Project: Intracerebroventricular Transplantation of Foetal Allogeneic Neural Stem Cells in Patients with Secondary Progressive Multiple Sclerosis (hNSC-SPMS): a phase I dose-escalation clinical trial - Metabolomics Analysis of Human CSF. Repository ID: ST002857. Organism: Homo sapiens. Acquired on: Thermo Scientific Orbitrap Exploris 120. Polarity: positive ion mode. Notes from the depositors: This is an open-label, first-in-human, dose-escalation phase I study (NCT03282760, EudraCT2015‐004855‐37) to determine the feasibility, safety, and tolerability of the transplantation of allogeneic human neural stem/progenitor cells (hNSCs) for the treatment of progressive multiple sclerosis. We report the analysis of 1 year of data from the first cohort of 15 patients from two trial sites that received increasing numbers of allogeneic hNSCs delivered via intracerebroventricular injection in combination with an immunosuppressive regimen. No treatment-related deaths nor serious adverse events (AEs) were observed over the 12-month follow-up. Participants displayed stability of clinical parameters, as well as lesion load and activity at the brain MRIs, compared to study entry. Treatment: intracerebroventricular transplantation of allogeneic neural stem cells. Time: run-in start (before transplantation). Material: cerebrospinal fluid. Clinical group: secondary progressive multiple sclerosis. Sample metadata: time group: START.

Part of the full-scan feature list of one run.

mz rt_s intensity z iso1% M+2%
111.092 213 1.0e5 - - -
101.071 213 9.8e4 - - -
95.061 213 7.4e4 - - -
952.304 213 6.7e4 1 83 74
892.232 213 6.4e4 1 58 -
149.082 213 5.7e4 - - -
951.209 213 4.7e4 - - -
138.103 213 4.3e4 - - -
101.108 213 4.2e4 - - -
184.986 214 6.9e4 - - -
949.197 214 5.4e4 - - -
737.159 214 4.3e4 - - -
783.070 214 4.2e4 - - -
950.286 214 6.3e4 1 63 -
686.219 214 2.2e5 1 61 40
691.175 214 1.9e5 1 57 39
103.956 214 1.7e5 - - -
946.200 214 1.6e5 1 82 -
488.873 214 8.2e4 - - -
499.905 214 5.4e4 - - -
642.211 214 5.3e4 - - -
936.220 214 5.1e4 - - -
889.233 214 1.8e5 - - -
891.232 214 1.2e5 - - -
310.310 214 7.4e4 - - -
796.077 214 5.1e4 - - -
647.166 215 9.1e4 1 63 38
744.853 215 7.2e4 - - -
124.087 215 3.8e5 - - -
83.060 215 2.3e5 - - -
472.902 215 2.1e5 - - -
945.200 215 1.8e5 - - -
270.978 215 1.1e5 - - -
498.901 215 6.9e5 - - -
294.939 215 5.5e5 - - -
718.209 215 4.5e5 1 59 44
948.199 215 8.1e4 - - -
109.023 215 4.7e4 - - -
700.235 215 4.4e4 1 51 -
739.139 215 4.2e4 1 60 -
85.076 216 4.6e5 - - -
83.060 216 2.9e5 - - -
87.092 216 1.5e5 - - -
153.113 216 7.0e4 - - -
216.923 216 1.7e5 - - -
352.898 216 9.2e4 - - -
103.955 217 1.8e5 - - -
676.865 217 6.4e4 - - -
793.225 217 4.4e4 1 63 59
541.121 217 2.0e5 - - -
135.003 217 1.3e5 - - -
704.193 218 7.6e5 1 62 46
536.166 218 5.9e5 1 41 24
669.156 218 4.1e5 1 54 39
610.185 218 2.0e5 1 48 32
777.136 218 6.1e4 - - -
745.153 218 7.1e4 - - -
818.280 218 5.8e4 - - -
427.221 218 5.2e4 - - -
732.224 218 4.9e4 1 55 57
762.181 218 3.0e5 1 63 43
767.136 218 1.7e5 1 58 49
542.121 218 8.6e4 - - -
693.117 218 2.4e5 1 58 35
688.161 218 1.8e5 1 60 44
543.118 218 5.2e4 - - -
80.050 219 7.5e5 1 6 -
817.279 219 8.2e4 - - -
110.522 219 4.8e4 - - -
329.160 219 9.8e4 - - -
141.959 219 5.2e4 - - -
271.227 219 5.1e4 - - -
248.170 219 4.2e4 - - -
854.173 219 5.0e4 - - -
834.601 220 7.4e4 - - -
791.247 220 5.6e4 - - -
859.128 220 4.4e4 - - -
170.096 220 1.0e5 - - -
323.077 220 6.5e4 - - -
780.192 220 4.9e5 - - -
124.087 220 3.9e5 - - -
807.165 220 3.6e5 - - -
83.060 220 2.1e5 - - -
808.263 220 1.2e5 - - -
82.048 220 1.1e5 - - -
920.160 220 8.7e4 - - -
872.158 220 4.6e4 - - -
851.171 221 2.1e5 - - -
356.069 221 2.0e5 - - -
382.045 221 1.6e5 - - -
753.139 221 7.3e4 - - -
229.141 221 7.1e4 - - -
67.042 221 9.9e4 - - -
503.108 221 7.6e5 1 32 26
299.062 221 6.4e5 - - -
521.136 221 6.0e5 1 32 -
725.163 221 5.4e5 1 59 59
389.112 221 5.0e5 1 19 -
806.262 221 4.8e5 - - -
463.131 221 4.6e5 - - -
429.089 221 4.2e5 1 35 24
917.164 221 3.7e5 - - -
535.171 221 3.3e5 - - -
766.165 221 3.2e5 1 66 45
322.078 221 2.6e5 - - -
593.158 221 2.1e5 - - -
298.082 221 2.0e5 - - -
594.158 221 1.7e5 - - -
167.055 221 1.6e5 - - -
808.264 221 1.2e5 - - -
149.045 221 1.1e5 - - -
299.079 221 9.9e4 - - -
300.061 221 9.3e4 - - -
225.060 221 9.0e4 - - -
407.066 221 7.6e4 - - -
301.059 221 7.3e4 - - -
195.422 221 4.2e4 - - -
248.059 222 3.0e5 - - -
808.169 222 1.4e5 - - -
79.029 222 1.3e5 - - -
751.142 222 1.1e5 - - -
249.058 222 8.0e4 - - -
872.161 222 7.6e4 - - -
357.067 222 1.5e5 - - -
281.051 222 1.4e5 - - -
852.173 222 1.1e5 - - -
415.037 222 8.5e4 - - -
849.176 222 4.4e5 1 73 -
102.128 222 2.9e5 - - -
308.026 222 2.3e5 - - -
359.029 222 1.7e5 - - -
224.063 222 1.1e5 - - -
373.081 222 7.9e4 - - -
224.067 222 7.7e4 - - -
190.071 222 6.8e4 - - -
805.267 223 5.9e5 - - -
807.262 223 2.7e5 - - -
918.166 223 2.4e5 1 92 -
765.159 223 2.1e5 - - -
174.128 223 1.6e5 - - -
669.156 224 7.6e5 1 58 36
87.092 224 7.5e5 - - -
101.071 224 3.4e5 - - -
82.053 224 1.3e5 - - -
88.076 224 9.1e4 - - -
101.108 224 8.8e4 - - -
70.065 224 7.8e4 - - -
732.224 224 7.0e4 - - -
72.081 224 6.6e4 - - -
799.119 224 5.6e4 - - -
158.096 224 1.2e5 - - -
166.097 224 8.9e4 - - -
780.193 224 6.4e5 - - -
745.154 224 1.1e5 - - -
746.154 224 9.5e4 1 67 -
103.956 225 2.7e5 - - -
105.954 225 1.4e5 - - -
933.202 225 8.9e4 - - -
590.267 225 2.0e5 1 44 26
110.522 225 1.0e5 - - -
145.986 226 6.6e5 - - -
243.942 226 9.1e4 - - -
100.112 226 7.3e4 - - -
855.207 226 6.8e4 1 70 53
842.154 226 6.1e4 1 74 -
83.060 226 3.7e5 - - -
270.978 226 1.8e5 - - -
127.087 226 8.1e4 - - -
291.193 226 7.5e4 - - -
841.155 226 6.4e4 - - -
406.953 226 5.6e4 - - -
447.904 226 5.1e4 - - -
99.014 226 5.1e4 - - -
785.085 226 4.8e4 - - -
118.528 226 4.3e4 - - -
69.045 226 4.0e5 - - -
363.930 226 2.9e5 1 35 -
367.246 226 1.1e5 - - -
383.204 226 9.8e4 - - -
217.105 226 9.0e4 - - -
105.043 226 8.6e4 - - -
944.559 226 8.5e4 - - -
668.870 226 7.7e4 - - -
365.194 226 7.5e4 - - -
474.940 226 6.5e4 - - -
891.699 226 5.6e4 - - -
857.705 226 5.2e4 - - -
844.698 226 4.9e4 - - -
789.717 226 4.4e4 - - -
542.121 226 4.3e4 - - -
472.902 227 6.6e5 - - -
420.885 227 4.2e5 - - -
795.204 227 3.5e5 1 56 41
744.852 227 3.3e5 - - -
676.865 227 2.7e5 1 15 -
556.860 227 2.6e5 - - -
135.003 227 2.4e5 - - -
880.827 227 1.8e5 - - -
411.094 227 1.7e5 - - -
931.202 227 1.4e5 1 89 -
422.882 227 1.3e5 - - -
812.839 227 1.0e5 - - -
353.266 227 9.4e4 - - -
261.131 227 9.1e4 - - -
307.188 227 7.6e4 - - -
615.140 227 6.9e4 - - -
823.711 227 6.9e4 - - -
912.686 227 6.8e4 - - -
878.692 227 6.7e4 2 55 -
946.680 227 5.9e4 - - -
959.687 227 5.7e4 - - -
767.137 227 4.2e4 - - -
216.923 227 6.6e5 - - -
707.170 227 5.4e5 1 58 45
693.117 227 5.3e5 1 51 44
488.873 227 3.9e5 - - -
352.898 227 3.3e5 - - -
850.555 227 3.3e5 - - -
624.848 227 2.4e5 - - -
692.835 227 2.4e5 - - -
218.920 227 2.0e5 - - -
940.820 227 1.6e5 - - -
859.833 227 1.5e5 - - -
760.823 227 1.5e5 - - -
828.811 227 1.5e5 - - -
771.855 227 1.4e5 - - -
795.575 227 1.4e5 2 83 -
948.815 227 1.3e5 - - -
825.839 227 1.2e5 - - -
893.827 227 1.2e5 - - -
896.796 227 1.1e5 - - -
791.845 227 1.1e5 - - -
927.820 227 1.1e5 - - -
490.869 227 1.1e5 - - -
558.856 227 1.1e5 - - -
961.814 227 1.0e5 - - -
293.209 227 9.6e4 - - -
918.543 227 9.5e4 1 64 -
757.851 227 9.4e4 - - -
284.910 227 8.7e4 - - -
319.224 227 8.3e4 - - -
354.895 227 8.1e4 - - -
694.832 227 8.1e4 - - -
626.845 227 7.8e4 - - -
397.333 227 7.5e4 - - -
818.604 227 7.2e4 - - -
566.176 227 6.7e4 - - -
809.084 227 6.3e4 - - -
907.328 227 6.3e4 2 146 -
805.347 227 6.1e4 - - -
185.115 227 6.1e4 - - -
846.833 227 5.8e4 - - -
789.619 227 5.7e4 - - -
768.589 227 5.5e4 - - -
321.240 227 5.3e4 - - -
493.202 227 4.2e4 - - -
521.118 227 7.0e5 1 33 -
876.571 227 2.7e5 1 52 16
872.832 227 2.5e5 - - -
974.814 227 2.3e5 - - -
736.858 227 2.3e5 - - -
88.112 227 1.9e5 - - -
834.599 227 1.7e5 1 48 -
84.081 227 1.7e5 - - -
833.651 227 1.2e5 1 56 -
429.089 227 1.0e5 - - -
813.685 227 1.0e5 - - -
568.893 227 9.3e4 - - -
84.045 227 8.3e4 - - -
771.353 227 7.8e4 - - -
149.045 227 7.6e4 - - -
785.654 227 7.1e4 - - -
524.116 227 5.7e4 - - -
852.561 227 5.0e4 - - -
559.074 227 5.1e5 - - -
649.125 227 4.8e5 - - -
688.162 227 2.9e5 1 62 54
651.122 227 2.4e5 - - -
413.885 227 2.1e5 - - -
345.898 227 2.0e5 - - -
249.915 227 1.9e5 - - -
194.118 227 1.7e5 - - -
317.903 227 1.5e5 - - -
118.123 227 1.4e5 - - -
631.193 227 1.2e5 - - -
813.621 227 1.1e5 - - -
535.171 227 1.1e5 - - -
289.177 227 1.0e5 - - -
405.239 227 8.0e4 - - -
209.946 228 7.6e5 - - -
105.954 228 5.2e5 - - -
230.140 228 4.4e5 - - -
130.159 228 3.6e5 - - -
145.979 228 3.2e5 - - -
213.142 228 2.0e5 - - -
561.071 228 1.7e5 - - -
255.939 228 2.8e5 - - -
407.258 228 7.0e5 - - -
142.959 228 6.6e5 - - -
307.900 228 6.0e5 - - -
271.917 228 5.9e5 - - -
332.911 228 5.9e5 - - -
304.903 228 5.7e5 - - -
145.954 228 5.6e5 - - -
291.885 228 5.5e5 - - -
95.044 228 5.2e5 - - -
119.029 228 5.1e5 - - -
112.517 228 5.1e5 - - -
185.997 228 5.1e5 - - -
92.504 228 4.9e5 - - -
101.012 228 4.9e5 - - -
143.981 228 4.6e5 - - -
359.819 228 4.6e5 - - -
302.916 228 4.5e5 - - -
122.964 228 4.5e5 - - -
248.148 228 4.4e5 - - -
83.536 228 4.3e5 - - -
246.862 228 4.2e5 - - -
123.040 228 4.2e5 - - -
354.932 228 4.1e5 - - -
228.008 228 4.0e5 - - -
407.066 228 3.9e5 - - -
154.486 228 3.8e5 - - -
183.982 228 3.8e5 - - -
177.981 228 3.6e5 - - -
69.994 228 3.6e5 - - -
211.010 228 3.5e5 - - -
187.981 228 3.4e5 - - -
83.038 228 3.3e5 - - -
68.495 228 3.2e5 - - -
419.766 228 3.2e5 - - -
77.500 228 3.0e5 - - -
300.921 228 2.9e5 - - -
331.914 228 2.7e5 - - -
224.988 228 2.5e5 - - -
409.820 228 2.4e5 - - -
313.929 228 2.2e5 - - -
408.066 228 2.2e5 - - -
128.951 228 2.1e5 - - -
174.999 228 2.0e5 - - -
421.291 228 1.5e5 - - -
420.266 228 7.3e5 - - -
203.022 228 6.5e5 - - -
133.530 228 6.4e5 - - -
130.035 228 6.3e5 - - -
428.269 228 6.2e5 - - -
433.772 228 6.2e5 2 77 -
131.035 228 5.8e5 - - -
118.029 228 5.5e5 - - -
113.518 228 5.4e5 - - -
108.518 228 5.0e5 - - -
139.041 228 4.8e5 - - -
169.977 228 4.6e5 - - -
120.026 228 4.6e5 - - -
317.890 228 4.2e5 - - -
413.267 228 3.6e5 - - -
157.988 228 3.6e5 - - -
204.020 228 3.6e5 - - -
400.766 228 3.4e5 - - -
161.995 228 3.2e5 - - -
335.913 228 3.0e5 - - -
143.997 228 2.8e5 - - -
812.617 228 2.6e5 - - -
100.932 228 2.6e5 - - -
222.032 228 2.5e5 - - -
493.231 228 2.4e5 - - -
169.006 228 2.3e5 - - -
125.972 228 1.6e5 - - -
160.971 228 1.6e5 - - -
104.008 229 7.3e5 - - -
158.986 229 7.1e5 - - -
117.960 229 7.0e5 - - -
188.000 229 6.0e5 - - -
162.984 229 5.3e5 - - -
484.718 229 4.9e5 - - -
421.766 229 4.5e5 - - -
412.778 229 3.9e5 - - -
427.298 229 3.9e5 - - -
175.492 229 3.7e5 - - -
186.000 229 3.6e5 - - -
120.526 229 3.6e5 - - -
315.890 229 3.5e5 - - -
406.758 229 3.5e5 - - -
425.774 229 3.4e5 - - -
164.981 229 3.2e5 - - -
82.994 229 2.9e5 - - -
497.726 229 2.8e5 2 87 -
478.329 229 2.5e5 - - -
208.015 229 2.4e5 - - -
74.989 229 2.4e5 - - -
249.957 229 2.4e5 - - -
142.956 229 1.2e5 - - -
95.003 229 7.5e5 - - -
169.960 229 7.4e5 - - -
132.955 229 6.9e5 - - -
196.017 229 6.7e5 - - -
103.011 229 5.5e5 - - -
78.999 229 5.2e5 - - -
157.974 229 4.8e5 - - -
215.008 229 4.8e5 - - -
